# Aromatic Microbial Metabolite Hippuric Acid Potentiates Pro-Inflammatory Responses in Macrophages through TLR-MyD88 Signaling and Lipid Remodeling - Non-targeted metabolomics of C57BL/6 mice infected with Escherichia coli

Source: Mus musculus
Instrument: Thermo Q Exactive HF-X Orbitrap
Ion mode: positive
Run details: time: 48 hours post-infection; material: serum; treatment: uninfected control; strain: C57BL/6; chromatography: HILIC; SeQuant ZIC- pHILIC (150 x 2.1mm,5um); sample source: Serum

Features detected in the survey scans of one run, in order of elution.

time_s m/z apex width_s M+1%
957 301.142 3.8e5 26 -
958 264.900 5.3e6 29 -
958 326.874 1.9e6 27 -
958 239.090 5.3e5 28 -
958 578.848 3.9e5 25 -
958 538.830 3.5e5 19 -
958 168.940 3.4e5 8 -
960 130.958 3.7e6 7 -
960 212.033 1.2e6 23 -
960 348.882 6.6e5 28 -
960 274.918 6.0e5 8 -
960 536.167 4.0e5 294 -
960 226.937 3.3e5 9 -
960 454.847 3.1e5 22 -
961 128.965 1.7e6 11 -
961 168.942 1.1e6 15 -
961 128.960 9.0e5 23 -
961 667.794 4.8e5 8 -
961 432.865 4.7e5 20 -
961 166.975 4.1e5 15 -
962 466.844 2.0e6 16 -
962 128.942 1.8e6 9 -
962 539.848 1.2e6 15 -
962 168.943 1.1e6 17 -
962 432.839 1.0e6 22 -
962 583.812 6.5e5 12 -
962 340.870 5.9e5 7 -
962 494.865 5.7e5 25 -
962 261.122 3.8e5 39 -
962 128.529 3.1e5 12 -
963 168.951 1.1e6 21 -
963 487.843 1.0e6 15 -
963 605.794 9.7e5 11 -
963 275.940 8.7e5 19 -
963 747.832 8.4e5 12 -
963 717.333 6.8e5 10 91
963 410.883 6.7e5 27 -
963 645.812 5.9e5 17 -
963 519.826 5.8e5 13 -
963 572.821 4.3e5 10 -
